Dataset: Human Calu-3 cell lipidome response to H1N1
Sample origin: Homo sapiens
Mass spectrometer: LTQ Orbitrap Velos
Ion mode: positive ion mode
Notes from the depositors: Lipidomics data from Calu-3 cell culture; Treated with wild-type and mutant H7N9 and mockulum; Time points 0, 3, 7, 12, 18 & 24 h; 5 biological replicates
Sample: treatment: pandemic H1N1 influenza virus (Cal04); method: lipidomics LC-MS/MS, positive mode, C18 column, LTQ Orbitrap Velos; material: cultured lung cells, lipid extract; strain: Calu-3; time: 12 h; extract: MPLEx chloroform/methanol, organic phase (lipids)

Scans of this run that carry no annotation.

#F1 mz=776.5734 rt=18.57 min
159.9416:19 195.0658:17 301.3219:16 310.0828:22 327.3651:30 385.3284:22 407.0769:22 438.2165:40 443.3715:26 493.1983:30 497.9751:18 524.5452:20 591.5974:999 592.4064:43 630.6083:25 635.5591:22 661.4928:35 662.3531:41 667.1091:33 671.5535:46 673.2678:22 691.5901:44 702.3560:24 714.9510:49 717.9285:16 729.6062:36 730.4911:31 732.5830:24 734.6603:32 749.9271:25 754.9398:35 758.6042:196 759.5956:443 760.6378:46 767.4484:35 774.3544:36

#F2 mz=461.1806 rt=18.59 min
215.1455:17 241.1339:13 271.1285:45 279.0159:29 335.1349:115 349.0051:16 377.0148:18 405.0876:187 433.1327:999 434.0655:14

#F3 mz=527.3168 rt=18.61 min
135.1397:16 149.0653:20 163.1867:18 191.0594:430 353.3581:14 386.2628:10 387.2946:13 395.1964:11 396.7077:14 398.1342:423 436.9468:16 442.0994:11 443.0199:14 447.9331:14 454.1389:389 454.9537:10 465.0902:10 467.2313:23 469.4438:16 477.5220:13 483.1219:21 484.4539:35 491.3583:16 508.3095:19 509.4254:179 510.3377:999 511.1490:46 518.5399:31

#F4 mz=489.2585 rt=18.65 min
147.0529:93 269.1853:77 270.1075:59 281.0319:68 283.1700:98 307.0180:124 351.1681:50 361.3243:133 368.4020:162 369.2697:99 371.1129:75 376.2654:51 381.9937:57 400.1899:73 401.0803:283 404.1963:128 405.2098:73 413.4476:63 429.3312:190 430.3453:161 431.2625:239 432.2473:182 433.2971:505 443.5215:184 444.3514:72 445.1422:93 446.1581:87 451.3490:85 453.1811:49 457.1458:100 461.0818:59 471.3369:999 472.1732:499 473.0251:101 480.0276:135 480.8161:206

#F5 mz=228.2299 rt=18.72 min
72.0760:30 95.1018:38 100.0205:19 106.8934:20 111.0434:101 113.1017:30 114.1202:57 130.8753:24 140.1867:27 152.1313:80 152.9651:27 158.1396:70 168.0986:42 170.1255:95 172.1994:130 175.0196:29 179.1419:61 181.1749:21 183.9417:22 185.1017:28 186.1728:155 193.2174:325 210.0731:999 211.1920:678 213.1126:19

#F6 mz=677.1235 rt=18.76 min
184.1003:207 185.8662:215 310.6828:354 345.3209:204 489.8369:275 493.4028:241 515.4420:999 530.4298:318 537.3101:295 549.4378:265 562.3598:216 564.2957:262 565.1443:346 575.1780:274 579.2938:368 587.6967:257 588.3018:240 589.9128:292 592.1698:408 614.6226:232 616.2179:330 617.1504:770 618.3475:346 619.5883:622 620.3582:461 621.4183:478 631.6682:744 632.6389:455 633.4129:310 641.3191:234 643.5815:499 658.7945:752 659.7088:706 660.5095:453 664.0508:406 669.0422:375

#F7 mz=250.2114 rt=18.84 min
138.0534:7 164.9185:39 166.9246:8 223.9739:45 232.0735:35 232.1306:12 241.9844:143 250.2110:999

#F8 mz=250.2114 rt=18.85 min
108.9654:23 126.9494:59 137.0990:44 137.9879:94 144.0212:24 150.9382:83 164.9519:135 177.0438:23 182.8771:43 190.9844:120 193.9908:40 204.1955:128 208.1028:115 208.9736:30 209.8030:33 214.1169:48 222.0984:39 231.0527:110 232.1842:999 233.1778:355 237.1864:83

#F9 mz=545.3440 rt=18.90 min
184.1035:153 187.0358:56 207.1156:94 207.9644:101 213.1031:79 226.9682:57 258.3112:55 283.2673:168 284.2607:72 287.2861:52 297.1389:91 357.3942:56 364.3620:80 366.1994:72 391.2731:79 392.4568:69 427.2618:67 444.5081:82 461.0301:142 471.3722:139 480.6605:87 485.2426:264 487.2731:438 499.7276:85 500.7159:210 502.2889:54 507.6736:54 509.1453:67 510.6021:104 513.3062:113 518.4036:83 527.2483:751 528.3615:999 529.1293:130 529.8691:61 531.1262:99

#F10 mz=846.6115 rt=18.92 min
322.2142:19 371.0576:18 433.8538:12 561.4308:20 562.3828:52 564.2894:106 565.3911:15 569.2918:15 580.3018:20 603.6301:12 605.5222:38 618.4288:24 633.8650:13 639.8409:25 661.6301:999 665.2993:15 684.9585:18 701.5006:11 716.3940:17 724.9741:12 727.0710:20 745.5449:31 748.5267:57 758.5712:17 759.5769:130 761.7267:24 770.4847:20 785.5228:10 803.3234:14 811.4927:37 819.4668:21 826.4822:48 828.5017:36

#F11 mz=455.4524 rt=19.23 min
157.1336:50 199.0993:29 209.0822:28 213.1561:39 228.1960:999 235.1257:52 242.1764:27 269.2961:23 283.3263:41 301.1976:27 313.2376:72 314.3175:112 315.1938:22 327.2923:30 335.1407:52 338.0021:25 350.4048:39 371.2415:52 373.2430:45 381.2496:49 394.8068:40 395.4659:139 397.2228:48 407.7019:40 410.3522:43 411.3896:26 412.2642:39 413.1750:24 420.2720:41 423.3865:41 427.3542:31 428.1485:30 437.3095:425 438.2993:108 441.8539:31 446.9161:107

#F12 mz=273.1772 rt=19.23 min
116.9669:15 255.1716:13 273.1776:999

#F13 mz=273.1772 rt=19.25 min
62.0828:169 95.0879:101 109.1271:78 146.1376:33 151.1681:130 154.8774:57 167.1669:152 177.0995:318 185.2151:34 186.9443:214 199.1981:65 201.1730:185 209.1647:56 213.1464:365 215.0411:167 217.1821:201 225.7703:127 230.2519:66 231.2151:246 232.0145:86 237.1088:85 245.9959:163 255.2643:999 269.7616:45

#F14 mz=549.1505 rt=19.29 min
116.9756:307 184.1152:185 207.9757:125 247.0934:85 321.2025:190 355.3405:107 379.3475:87 405.0764:117 419.1693:81 423.2752:78 429.2080:222 433.3318:101 443.2508:267 444.1501:262 461.3804:249 464.2568:108 466.9648:87 473.3047:150 489.3361:483 491.1772:219 492.2579:95 493.2793:587 504.8376:81 507.5811:96 513.1036:164 513.7079:216 516.1794:186 519.4413:109 530.4211:614 531.3700:999 532.3546:795 533.4460:96 534.1964:101 537.7750:113 540.2232:278 540.9610:217

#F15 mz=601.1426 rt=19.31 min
201.1953:47 221.1954:81 262.0753:196 273.1723:55 283.3063:70 335.1678:47 341.3353:42 343.9344:104 362.0917:43 371.1768:43 375.1590:121 383.4213:48 385.4481:78 415.3805:219 429.4011:52 441.4855:55 442.4171:77 455.1892:93 458.4574:75 463.5493:42 487.3924:87 495.5135:62 529.3649:47 538.4143:38 542.3901:41 543.3915:147 544.3830:38 545.2895:79 551.6580:38 557.3376:43 558.1949:39 573.0487:162 573.9077:47 582.7423:372 583.5445:999 584.4509:96

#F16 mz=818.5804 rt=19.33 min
183.9352:40 223.2067:39 248.0172:56 262.8621:30 273.2565:30 437.2387:48 470.9863:34 473.1807:46 486.3820:37 487.2494:32 495.4861:63 502.5062:31 518.5891:64 602.8721:39 612.2633:46 619.3558:51 620.2842:51 633.6737:999 648.3104:50 688.4067:43 730.6913:73 731.6040:236 738.3301:33 741.5347:40 756.5970:47 759.4717:130 760.5061:106 765.5314:44 773.6843:109 774.4934:34 776.5934:79 783.4813:65 797.4303:39 800.3916:237 801.6877:90 812.2061:73

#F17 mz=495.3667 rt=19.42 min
104.1057:134 106.8837:25 150.9404:21 172.7926:24 179.0264:24 184.0708:439 266.9954:31 267.1598:980 285.1700:999 303.1819:48 313.0316:24 331.1705:24 337.2608:22

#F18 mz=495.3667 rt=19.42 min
183.9824:240 267.1124:884 268.2094:13 285.1164:24 435.2358:26 460.3737:12 477.3612:34 478.3499:999 479.0522:24

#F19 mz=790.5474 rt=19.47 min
177.2109:22 265.1385:32 271.3191:52 273.1449:51 309.2199:23 311.2566:12 315.3423:42 353.2351:15 403.2961:18 443.3113:15 509.4415:15 518.5209:13 526.4328:15 535.5237:11 591.4814:109 597.6566:11 605.5615:295 621.8821:10 649.5349:13 667.6970:18 685.6157:25 688.1656:11 714.5599:11 729.6418:37 731.2252:22 755.5271:13 763.7836:17 771.6471:11 772.6896:87 773.6855:999 774.4991:21

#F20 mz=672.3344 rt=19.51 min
257.1830:31 421.4680:31 434.2289:44 444.3315:37 450.2637:40 469.7274:40 496.2349:40 518.2117:38 521.5172:25 526.2981:48 532.4902:26 537.4512:32 552.4832:42 556.3979:37 560.2886:30 567.7210:54 573.2083:38 574.5185:103 577.0966:33 585.3770:38 586.7375:34 590.4229:34 605.7300:41 608.5977:27 611.2219:34 612.3729:94 613.5999:59 614.5078:100 617.3718:143 620.9713:44 628.3494:31 636.3213:101 637.4035:106 638.3131:34 654.5392:172 655.4371:999

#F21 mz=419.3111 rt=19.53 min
126.9949:441 149.0301:98 174.0230:23 193.0496:24 221.1037:33 239.0415:25 261.1358:49 263.2025:35 265.1811:117 268.1879:24 274.3420:87 275.0725:999 293.0707:655 293.8698:27 299.2038:23 306.9625:37 314.2708:30 315.0879:40 327.3142:46 331.2111:52 339.0871:33 347.2432:28 354.7134:23 357.3960:41 359.1599:59 361.6662:34 363.1994:452 374.1388:24 375.2549:42 376.4351:25 377.1553:58 383.4134:64 384.4594:49 391.4298:30 401.1909:503 402.3257:157

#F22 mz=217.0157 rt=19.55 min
105.0764:34 108.9797:13 111.0033:16 114.0939:21 119.1595:30 125.0270:36 129.1413:17 133.0971:27 147.1003:45 155.0591:320 157.1307:999 158.0162:59 159.0228:106 173.0783:361 176.0451:217 189.1494:42 198.1688:38 199.1522:297 200.2563:35

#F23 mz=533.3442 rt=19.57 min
103.0378:91 105.0322:137 115.0523:79 145.9227:53 146.9686:48 146.9798:176 193.0989:432 193.8942:56 224.8534:64 248.8400:55 329.3333:51 330.8022:57 336.0782:57 375.1669:213 376.1711:404 386.1300:67 391.2784:120 392.2837:999 400.4182:57 400.8584:62 431.2286:96 432.2327:480 466.5006:65 467.9618:54 474.2584:175 488.2944:152 499.1785:63

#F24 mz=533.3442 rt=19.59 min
193.2115:129 220.9320:37 237.1092:19 277.0869:21 295.3640:25 304.8680:25 313.1928:133 325.3695:23 339.2047:77 345.9880:22 364.2685:23 376.3823:20 385.3814:23 391.3053:113 392.3565:999 413.2634:88 431.0943:35 432.2559:71 459.2140:27 466.3882:21 473.4124:70 474.3449:178 475.2815:28 488.2628:433 489.2697:41 491.4922:26 497.7628:32 498.7027:29 501.2168:28 507.2589:31 514.8155:77 515.4494:355 516.3716:284 519.8417:34 524.0120:25 525.0999:209

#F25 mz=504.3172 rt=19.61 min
174.1000:15 310.1887:15 363.2572:250 427.2283:11 441.4489:12 444.4202:23 445.3931:103 459.4015:15 462.5504:13 468.4668:24 469.3751:17 472.2494:13 486.2610:111 487.3170:999 488.3462:13 495.8722:28

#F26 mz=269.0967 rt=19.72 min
123.1660:47 127.0531:23 137.1420:27 139.1840:13 141.0906:15 144.0330:11 151.0228:28 153.0585:21 159.1557:12 163.1357:39 165.0691:40 169.1301:27 171.1836:15 173.1609:15 181.1375:44 195.1574:11 197.0978:14 205.2477:16 210.1488:12 213.1278:61 215.1277:14 219.1831:28 220.1176:17 223.2324:36 224.2629:17 225.1857:43 227.2023:80 233.2240:179 237.2101:81 239.2441:20 241.1830:108 250.2360:18 251.1634:999 252.2026:54 252.8753:12 255.0465:18

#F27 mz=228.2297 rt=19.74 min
71.1018:81 85.0255:124 109.0721:17 125.1120:86 128.0965:216 140.0799:99 143.1422:91 150.1812:36 152.1033:148 155.1958:42 165.9425:107 168.1299:121 170.1351:87 182.0600:298 184.0352:54 187.0323:55 192.1034:96 192.9642:183 200.1589:153 210.0927:999 211.1692:358 214.7663:38

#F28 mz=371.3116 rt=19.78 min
111.1265:26 129.0095:213 133.0946:11 147.0087:214 195.0921:51 215.1726:14 227.0497:12 228.0842:22 239.1523:14 241.0854:280 253.2012:12 259.1549:999 268.2138:94 269.0549:13 282.3081:11 283.0952:25 287.0907:19 295.0646:25 297.2237:20 311.2032:408 312.0059:16 313.1067:12 315.1852:20 327.2468:10 328.1294:12 329.0351:302 330.1643:283 335.3593:16 352.0213:11 353.1889:207 354.9696:613

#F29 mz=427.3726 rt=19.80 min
110.9642:29 115.0094:11 128.9704:150 141.1437:23 171.0383:32 185.0854:12 189.0555:34 226.1171:10 239.1766:48 240.1944:11 251.2646:11 267.7498:18 269.1279:999 287.1485:225 307.1153:13 313.2319:300 314.2422:23 324.3656:12 353.2645:16 367.2985:13 381.2191:30 386.0829:18 391.1943:12 409.2691:108 410.2451:47

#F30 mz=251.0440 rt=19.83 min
91.1175:16 97.1307:21 99.0069:30 112.9671:72 117.0087:104 121.1089:13 123.0267:90 125.1133:51 128.0928:45 135.1144:27 137.0011:18 140.9936:36 141.9998:53 147.0887:24 149.0985:31 151.0756:20 159.1966:13 167.0992:55 174.9366:401 175.8256:27 177.0631:53 179.1249:16 187.1078:48 191.1529:108 194.9931:21 204.0919:22 205.2062:73 207.0065:60 208.1941:14 210.0518:26 215.0979:159 221.1015:17 222.9475:57 233.0998:999 234.1755:79 246.2223:18
